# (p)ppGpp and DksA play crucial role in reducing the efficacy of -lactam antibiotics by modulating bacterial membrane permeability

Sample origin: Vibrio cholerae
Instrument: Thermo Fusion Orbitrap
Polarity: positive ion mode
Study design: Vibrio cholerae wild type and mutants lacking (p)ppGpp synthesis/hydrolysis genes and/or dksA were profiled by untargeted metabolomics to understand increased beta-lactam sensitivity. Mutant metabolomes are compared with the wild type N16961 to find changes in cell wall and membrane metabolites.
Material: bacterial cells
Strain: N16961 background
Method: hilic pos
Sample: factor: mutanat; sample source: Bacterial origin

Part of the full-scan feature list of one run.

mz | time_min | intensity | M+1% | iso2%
136.0758 | 16.46 | 8.4e3 | - | -
181.0285 | 16.49 | 3.7e4 | - | -
264.2534 | 16.49 | 1.7e4 | - | -
345.0872 | 16.49 | 6.7e3 | - | -
460.6264 | 16.49 | 5.8e3 | - | -
252.9189 | 16.49 | 5.2e3 | - | -
151.1118 | 16.52 | 7.0e3 | - | -
173.1172 | 16.52 | 5.2e3 | - | -
171.1492 | 16.55 | 4.4e4 | - | -
200.1282 | 16.55 | 7.3e3 | - | -
584.6093 | 16.55 | 5.3e3 | - | -
229.1435 | 16.55 | 5.0e3 | - | -
125.0427 | 16.61 | 5.3e3 | - | -
611.1850 | 16.64 | 7.0e3 | 49 | -
176.0926 | 16.64 | 5.0e3 | - | -
98.9755 | 16.73 | 1.4e4 | - | -
271.2268 | 16.76 | 1.2e4 | - | -
255.2319 | 16.76 | 1.2e4 | - | -
195.1227 | 16.82 | 8.1e3 | - | -
158.0125 | 16.85 | 5.2e4 | - | -
546.6535 | 16.85 | 5.7e3 | - | -
448.1169 | 16.85 | 5.4e3 | - | -
184.0455 | 16.88 | 2.1e4 | - | -
200.0230 | 16.90 | 7.0e4 | 10 | -
195.1228 | 16.93 | 1.1e4 | - | -
276.2534 | 16.93 | 6.9e3 | - | -
286.7766 | 16.93 | 5.0e3 | - | -
115.0885 | 16.99 | 5.7e3 | - | -
124.0394 | 17.02 | 5.2e4 | - | -
294.9294 | 17.02 | 2.4e4 | - | -
86.0602 | 17.02 | 7.0e3 | - | -
484.6528 | 17.02 | 5.0e3 | - | -
102.0551 | 17.05 | 6.5e3 | - | -
157.0860 | 17.05 | 5.5e3 | - | -
195.1227 | 17.08 | 9.4e3 | - | -
266.8392 | 17.08 | 5.1e3 | - | -
289.1412 | 17.11 | 6.2e3 | - | -
239.2007 | 17.17 | 5.6e3 | - | -
123.1169 | 17.17 | 5.3e3 | - | -
236.1129 | 17.20 | 6.0e3 | - | -
310.8203 | 17.20 | 5.0e3 | - | -
297.1688 | 17.23 | 7.2e3 | - | -
195.9771 | 17.23 | 5.5e3 | - | -
546.6533 | 17.23 | 5.1e3 | - | -
168.1231 | 17.23 | 5.1e3 | - | -
167.1067 | 17.26 | 7.4e3 | - | -
284.8053 | 17.26 | 5.7e3 | - | -
113.0598 | 17.26 | 5.5e3 | - | -
277.2653 | 17.29 | 2.2e4 | - | -
99.1170 | 17.32 | 9.4e3 | - | -
195.1228 | 17.32 | 9.2e3 | - | -
155.1431 | 17.32 | 8.0e3 | - | -
185.0921 | 17.32 | 5.0e3 | - | -
83.0857 | 17.35 | 6.5e3 | - | -
466.1486 | 17.35 | 6.0e3 | - | -
263.2494 | 17.38 | 1.0e4 | - | -
351.3299 | 17.41 | 6.1e3 | - | -
274.8265 | 17.41 | 5.9e3 | - | -
286.7768 | 17.41 | 5.6e3 | - | -
125.1074 | 17.41 | 5.2e3 | - | -
448.1172 | 17.44 | 6.5e3 | - | -
368.8621 | 17.44 | 5.6e3 | - | -
171.1016 | 17.44 | 5.4e3 | - | -
116.9860 | 17.47 | 8.0e3 | - | -
177.0071 | 17.50 | 1.6e4 | - | -
202.0560 | 17.50 | 6.1e3 | - | -
465.1427 | 17.55 | 6.7e4 | - | -
168.1231 | 17.55 | 6.7e3 | - | -
253.2163 | 17.55 | 6.0e3 | - | -
197.1536 | 17.58 | 8.0e3 | - | -
483.0760 | 17.61 | 1.6e4 | - | -
95.0605 | 17.61 | 5.4e3 | - | -
79.0214 | 17.64 | 3.9e4 | - | -
246.7897 | 17.64 | 5.1e3 | - | -
288.2250 | 17.67 | 1.4e4 | - | -
276.2533 | 17.67 | 7.6e3 | - | -
111.1169 | 17.70 | 1.8e4 | - | -
185.1536 | 17.73 | 1.0e4 | - | -
132.0656 | 17.73 | 8.4e3 | - | -
408.6261 | 17.73 | 5.2e3 | - | -
183.1380 | 17.73 | 5.1e3 | - | -
183.1016 | 17.76 | 9.1e3 | - | -
217.1799 | 17.76 | 5.8e3 | - | -
380.7070 | 17.76 | 5.5e3 | - | -
152.1282 | 17.79 | 1.2e4 | - | -
195.1226 | 17.79 | 8.8e3 | - | -
169.1223 | 17.79 | 8.3e3 | - | -
383.3309 | 17.79 | 5.0e3 | - | -
153.1274 | 17.85 | 2.0e4 | - | -
73.0649 | 17.85 | 1.1e4 | - | -
125.0962 | 17.85 | 1.0e4 | - | -
153.0911 | 17.85 | 5.7e3 | - | -
138.1359 | 17.88 | 5.4e3 | - | -
84.0445 | 17.88 | 5.1e3 | - | -
234.2428 | 17.91 | 1.4e4 | - | -
81.0700 | 17.91 | 1.2e4 | - | -
195.1228 | 17.94 | 8.5e3 | - | -
447.1166 | 17.97 | 2.5e4 | - | -
207.1744 | 17.97 | 9.2e3 | - | -
137.1326 | 18.00 | 3.3e4 | - | -
139.0754 | 18.00 | 1.3e4 | - | -
332.8111 | 18.00 | 6.1e3 | - | -
269.2112 | 18.03 | 8.6e3 | - | -
371.1013 | 18.06 | 1.5e4 | - | -
195.0877 | 18.06 | 5.9e3 | - | -
217.1071 | 18.09 | 1.9e4 | - | -
133.0860 | 18.09 | 1.1e4 | - | -
226.1590 | 18.09 | 8.0e3 | - | -
201.1485 | 18.09 | 5.4e3 | - | -
429.0890 | 18.12 | 8.4e3 | - | -
118.0686 | 18.12 | 7.9e3 | - | -
466.1487 | 18.12 | 6.8e3 | - | -
229.1435 | 18.12 | 5.6e3 | - | -
420.3191 | 18.15 | 3.3e4 | - | -
140.1152 | 18.15 | 1.3e4 | - | -
331.2844 | 18.17 | 6.6e3 | - | -
162.0761 | 18.17 | 5.7e3 | - | -
446.1193 | 18.20 | 3.4e4 | - | -
136.0216 | 18.20 | 3.3e4 | - | -
123.0554 | 18.20 | 3.2e4 | - | -
200.1726 | 18.20 | 1.1e4 | - | -
158.9965 | 18.23 | 1.1e4 | - | -
215.1642 | 18.23 | 8.4e3 | - | -
174.1125 | 18.23 | 7.1e3 | - | -
253.1799 | 18.23 | 6.3e3 | - | -
611.1848 | 18.23 | 5.2e3 | - | -
256.1908 | 18.26 | 5.7e3 | - | -
94.9297 | 18.29 | 5.5e4 | - | -
195.1228 | 18.29 | 1.0e4 | - | -
234.1337 | 18.29 | 9.0e3 | - | -
112.0758 | 18.29 | 8.2e3 | - | -
221.1536 | 18.29 | 8.1e3 | - | -
351.3299 | 18.29 | 5.3e3 | - | -
203.0855 | 18.32 | 1.0e4 | - | -
129.1023 | 18.35 | 5.5e3 | - | -
219.0176 | 18.38 | 1.2e4 | - | -
469.2772 | 18.38 | 8.0e3 | - | -
141.0053 | 18.38 | 5.9e3 | - | -
87.0442 | 18.41 | 6.4e3 | - | -
466.1397 | 18.44 | 2.5e4 | 21 | -
171.1380 | 18.44 | 1.7e4 | - | -
75.0554 | 18.44 | 7.9e3 | - | -
392.2878 | 18.44 | 6.0e3 | - | -
287.2217 | 18.47 | 6.9e4 | - | -
164.1363 | 18.47 | 1.0e4 | - | -
109.1013 | 18.47 | 6.2e3 | - | -
684.2031 | 18.47 | 6.1e3 | - | -
170.1176 | 18.47 | 5.7e3 | - | -
217.2162 | 18.50 | 8.1e3 | - | -
134.0812 | 18.50 | 7.2e3 | - | -
485.0735 | 18.50 | 6.3e3 | - | -
199.1329 | 18.50 | 5.2e3 | - | -
143.1067 | 18.53 | 1.3e4 | - | -
142.0350 | 18.53 | 1.3e4 | - | -
176.0230 | 18.53 | 1.1e4 | - | -
155.1067 | 18.53 | 8.1e3 | - | -
348.3110 | 18.53 | 6.4e3 | - | -
180.9784 | 18.53 | 6.4e3 | - | -
127.0754 | 18.53 | 6.4e3 | - | -
236.1129 | 18.53 | 5.8e3 | - | -
173.0921 | 18.53 | 5.0e3 | - | -
109.0761 | 18.56 | 1.5e4 | - | -
138.9195 | 18.56 | 7.9e3 | - | -
111.0805 | 18.59 | 7.4e3 | - | -
218.9433 | 18.62 | 5.2e3 | - | -
137.1074 | 18.62 | 5.0e3 | - | -
484.0762 | 18.65 | 6.0e3 | - | -
141.0659 | 18.65 | 5.2e3 | - | -
139.0503 | 18.71 | 9.9e3 | - | -
113.0710 | 18.71 | 7.0e3 | - | -
266.8392 | 18.71 | 6.5e3 | - | -
185.1172 | 18.71 | 5.5e3 | - | -
199.1693 | 18.74 | 6.5e4 | - | -
180.1594 | 18.74 | 1.2e4 | - | -
302.7457 | 18.74 | 5.5e3 | - | -
129.0911 | 18.74 | 5.4e3 | - | -
247.2268 | 18.77 | 2.3e4 | 21 | -
278.9518 | 18.77 | 1.3e4 | - | -
213.1849 | 18.77 | 8.1e3 | - | -
227.2006 | 18.77 | 7.7e3 | - | -
217.0496 | 18.77 | 5.1e3 | - | -
183.0615 | 18.80 | 9.7e3 | - | -
146.0812 | 18.83 | 9.8e3 | - | -
203.2230 | 18.86 | 3.9e4 | - | -
203.0811 | 18.86 | 7.5e3 | - | -
274.2459 | 18.86 | 5.8e3 | - | -
195.1228 | 18.89 | 1.2e4 | - | -
211.1693 | 18.89 | 7.0e3 | - | -
94.9297 | 18.92 | 4.7e4 | - | -
123.0554 | 18.92 | 3.6e4 | - | -
127.1118 | 18.92 | 6.4e3 | - | -
218.0336 | 18.95 | 1.5e4 | - | -
263.2492 | 18.95 | 9.3e3 | - | -
177.0546 | 18.95 | 5.1e3 | - | -
101.0598 | 18.98 | 1.8e4 | - | -
588.6513 | 18.98 | 6.4e3 | - | -
364.7331 | 18.98 | 6.2e3 | - | -
89.0598 | 19.01 | 9.7e3 | - | -
141.0911 | 19.01 | 7.2e3 | - | -
252.9188 | 19.01 | 5.8e3 | - | -
84.0445 | 19.01 | 5.7e3 | - | -
255.2431 | 19.01 | 5.5e3 | - | -
125.0427 | 19.01 | 5.2e3 | - | -
98.0602 | 19.01 | 5.1e3 | - | -
283.2632 | 19.04 | 5.8e3 | - | -
241.2162 | 19.06 | 1.1e4 | - | -
144.0656 | 19.06 | 6.1e3 | - | -
168.1231 | 19.06 | 5.4e3 | - | -
173.1173 | 19.06 | 5.3e3 | - | -
195.1228 | 19.09 | 1.2e4 | - | -
125.0710 | 19.09 | 7.7e3 | - | -
538.1628 | 19.09 | 5.4e3 | - | -
152.0707 | 19.09 | 5.2e3 | - | -
107.0704 | 19.12 | 2.1e4 | - | -
268.8314 | 19.12 | 1.0e4 | - | -
284.8053 | 19.15 | 5.9e3 | - | -
188.1281 | 19.18 | 5.4e3 | - | -
131.0816 | 19.21 | 1.9e4 | - | -
263.2490 | 19.21 | 7.3e3 | - | -
376.7880 | 19.21 | 5.3e3 | - | -
484.6529 | 19.24 | 5.4e3 | - | -
297.2173 | 19.27 | 2.4e4 | 21 | -
118.0864 | 19.27 | 1.7e4 | - | -
104.0707 | 19.27 | 1.1e4 | - | -
388.2542 | 19.27 | 5.3e3 | - | -
611.1848 | 19.27 | 5.1e3 | - | -
124.0394 | 19.30 | 4.9e4 | - | -
159.1128 | 19.30 | 1.0e4 | - | -
272.2221 | 19.30 | 9.1e3 | - | -
111.0666 | 19.30 | 5.0e3 | - | -
295.2268 | 19.36 | 7.4e3 | - | -
315.2122 | 19.36 | 5.7e3 | - | -
299.2581 | 19.39 | 2.2e4 | - | -
375.0795 | 19.39 | 1.7e4 | - | -
132.1020 | 19.39 | 1.3e4 | - | -
337.2141 | 19.39 | 8.2e3 | - | -
389.0951 | 19.42 | 4.3e4 | - | -
463.0276 | 19.42 | 1.5e4 | - | -
416.2678 | 19.42 | 8.7e3 | - | -
209.1536 | 19.42 | 6.5e3 | - | -
440.2677 | 19.42 | 6.4e3 | - | -
403.1107 | 19.45 | 3.0e4 | - | -
373.1212 | 19.45 | 1.6e4 | - | -
477.0431 | 19.45 | 1.0e4 | - | -
276.8317 | 19.45 | 5.5e3 | - | -
166.0863 | 19.48 | 1.5e4 | - | -
387.1368 | 19.48 | 1.1e4 | - | -
194.1176 | 19.51 | 4.4e4 | 24 | -
226.1802 | 19.51 | 1.2e4 | - | -
212.1646 | 19.51 | 9.6e3 | - | -
318.8428 | 19.51 | 8.3e3 | - | -
332.1623 | 19.54 | 3.6e4 | 27 | -
490.2649 | 19.54 | 9.0e3 | - | -
263.2493 | 19.54 | 8.6e3 | - | -
177.0547 | 19.54 | 5.3e3 | - | -
644.4945 | 19.57 | 5.3e4 | 34 | -
169.1336 | 19.57 | 3.6e4 | - | -
688.5207 | 19.57 | 3.4e4 | 29 | -
732.5468 | 19.57 | 2.8e4 | - | -
790.5888 | 19.57 | 2.7e4 | - | -
528.4108 | 19.57 | 2.6e4 | - | -
572.4371 | 19.57 | 2.4e4 | - | -
818.3594 | 19.57 | 2.3e4 | 37 | -
616.4628 | 19.57 | 2.1e4 | - | -
194.1540 | 19.57 | 1.8e4 | - | -
660.4898 | 19.57 | 1.8e4 | - | -
327.0082 | 19.57 | 1.8e4 | - | -
267.1720 | 19.57 | 1.7e4 | - | -
228.1958 | 19.57 | 1.7e4 | - | -
708.4896 | 19.57 | 1.6e4 | - | -
403.2329 | 19.57 | 1.3e4 | - | -
288.2533 | 19.57 | 1.2e4 | - | -
704.5157 | 19.57 | 1.1e4 | - | -
505.1835 | 19.57 | 1.1e4 | - | -
330.2640 | 19.57 | 1.0e4 | - | -
176.0932 | 19.57 | 9.9e3 | - | -
331.0023 | 19.57 | 9.2e3 | - | -
98.0714 | 19.57 | 9.0e3 | - | -
294.2065 | 19.57 | 9.0e3 | - | -
314.2691 | 19.57 | 7.9e3 | - | -
839.2889 | 19.57 | 7.0e3 | - | -
310.2014 | 19.57 | 6.9e3 | - | -
332.2796 | 19.57 | 6.9e3 | - | -
564.3380 | 19.57 | 6.7e3 | - | -
320.8401 | 19.57 | 5.1e3 | - | -
343.2956 | 19.60 | 7.3e4 | 20 | -
600.4683 | 19.60 | 6.8e4 | 34 | -
584.4734 | 19.60 | 6.4e4 | 36 | -
424.3634 | 19.60 | 5.5e4 | 22 | -
702.5363 | 19.60 | 5.5e4 | 39 | -
546.4002 | 19.60 | 4.5e4 | - | -
628.4997 | 19.60 | 4.5e4 | 37 | -
672.5259 | 19.60 | 3.7e4 | 33 | -
746.5627 | 19.60 | 3.6e4 | 48 | -
590.4266 | 19.60 | 3.2e4 | 38 | -
346.2773 | 19.60 | 2.7e4 | - | -
716.5518 | 19.60 | 2.5e4 | - | -
484.3845 | 19.60 | 2.2e4 | - | -
329.0053 | 19.60 | 2.2e4 | - | -
678.4788 | 19.60 | 2.1e4 | - | -
209.1648 | 19.60 | 1.8e4 | - | -
440.3583 | 19.60 | 1.7e4 | - | -
503.3348 | 19.60 | 1.7e4 | - | -
547.3606 | 19.60 | 1.7e4 | - | -
238.1802 | 19.60 | 1.6e4 | - | -
396.3320 | 19.60 | 1.6e4 | - | -
532.3845 | 19.60 | 1.5e4 | - | -
576.4108 | 19.60 | 1.5e4 | - | -
278.1751 | 19.60 | 1.5e4 | - | -
620.4372 | 19.60 | 1.4e4 | - | -
151.0965 | 19.60 | 1.4e4 | - | -
489.3190 | 19.60 | 1.2e4 | - | -
488.3584 | 19.60 | 1.2e4 | - | -
766.5313 | 19.60 | 1.2e4 | - | -
454.3739 | 19.60 | 1.2e4 | - | -
498.4001 | 19.60 | 1.1e4 | - | -
577.3711 | 19.60 | 1.1e4 | - | -
517.3504 | 19.60 | 9.9e3 | - | -
621.3972 | 19.60 | 8.6e3 | - | -
368.2199 | 19.60 | 7.5e3 | - | -
376.2597 | 19.60 | 6.8e3 | - | -
269.2476 | 19.60 | 6.6e3 | - | -
567.3297 | 19.60 | 6.3e3 | - | -
124.0870 | 19.60 | 5.4e3 | - | -
452.3947 | 19.63 | 6.9e4 | 24 | -
394.3529 | 19.63 | 6.5e4 | - | -
432.2382 | 19.63 | 6.2e4 | 23 | -
293.1748 | 19.63 | 5.3e4 | - | -
205.0859 | 19.63 | 4.5e4 | - | -
473.2648 | 19.63 | 3.9e4 | 26 | -
371.3267 | 19.63 | 3.7e4 | - | -
502.3741 | 19.63 | 3.6e4 | - | -
408.3685 | 19.63 | 3.3e4 | - | -
380.3371 | 19.63 | 3.0e4 | - | -
163.0754 | 19.63 | 3.0e4 | - | -
307.1905 | 19.63 | 3.0e4 | - | -
415.2117 | 19.63 | 2.7e4 | 33 | -
360.1806 | 19.63 | 2.0e4 | - | -
458.3478 | 19.63 | 1.9e4 | - | -
210.1852 | 19.63 | 1.8e4 | - | -
428.3371 | 19.63 | 1.7e4 | - | -
191.1040 | 19.63 | 1.4e4 | - | -
306.3003 | 19.63 | 1.4e4 | - | -
331.1308 | 19.63 | 1.4e4 | - | -
381.1099 | 19.63 | 1.3e4 | - | -
458.3841 | 19.63 | 1.2e4 | - | -
223.0965 | 19.63 | 1.1e4 | - | -
272.2585 | 19.63 | 1.1e4 | - | -
316.2847 | 19.63 | 1.1e4 | - | -
414.3214 | 19.63 | 1.1e4 | - | -
377.3263 | 19.63 | 1.0e4 | - | -
459.3082 | 19.63 | 1.0e4 | - | -
453.1674 | 19.63 | 9.0e3 | - | -
269.0270 | 19.63 | 7.1e3 | - | -
353.0787 | 19.66 | 4.2e4 | - | -
315.1228 | 19.66 | 3.7e4 | - | -
332.1493 | 19.66 | 3.5e4 | - | -
343.1541 | 19.66 | 3.5e4 | - | -
149.0598 | 19.66 | 3.1e4 | - | -
208.1696 | 19.66 | 2.6e4 | - | -
507.2281 | 19.66 | 2.0e4 | - | -
352.3211 | 19.66 | 1.9e4 | - | -
364.3422 | 19.66 | 1.7e4 | - | -
335.0142 | 19.66 | 1.5e4 | - | -
300.2898 | 19.66 | 1.5e4 | - | -
318.2064 | 19.66 | 1.4e4 | - | -
701.0055 | 19.66 | 1.3e4 | - | -
402.9557 | 19.66 | 1.2e4 | - | -
399.3583 | 19.66 | 1.2e4 | - | -
88.0217 | 19.66 | 1.2e4 | - | -
237.1962 | 19.66 | 1.2e4 | - | -
404.9556 | 19.66 | 1.2e4 | - | -
313.1436 | 19.66 | 9.5e3 | - | -
148.0250 | 19.66 | 9.4e3 | - | -
298.0575 | 19.66 | 9.4e3 | - | -
403.1389 | 19.66 | 8.8e3 | - | -
382.3318 | 19.66 | 8.6e3 | - | -
303.2894 | 19.66 | 8.3e3 | - | -
320.3160 | 19.66 | 8.0e3 | - | -
356.3524 | 19.69 | 6.8e4 | 25 | -
338.3418 | 19.69 | 6.7e4 | 20 | -
384.3473 | 19.69 | 5.8e4 | 22 | -
367.2381 | 19.69 | 5.4e4 | 28 | -
409.2716 | 19.69 | 4.2e4 | 20 | -
394.3083 | 19.69 | 4.1e4 | 21 | -
251.9811 | 19.69 | 4.0e4 | - | -
429.2403 | 19.69 | 3.8e4 | 35 | -
388.3422 | 19.69 | 3.2e4 | 23 | -
414.4055 | 19.69 | 2.7e4 | - | -
422.3032 | 19.69 | 2.5e4 | 33 | -
253.9795 | 19.69 | 2.2e4 | - | -
442.4005 | 19.69 | 1.8e4 | - | -
425.3051 | 19.69 | 1.3e4 | - | -
356.3159 | 19.69 | 1.0e4 | - | -
399.3471 | 19.69 | 8.3e3 | - | -
336.3261 | 19.69 | 7.6e3 | - | -
125.1074 | 19.71 | 3.2e4 | - | -
457.2716 | 19.71 | 1.0e4 | - | -
449.3375 | 19.71 | 9.6e3 | - | -
224.1070 | 19.71 | 8.5e3 | - | -
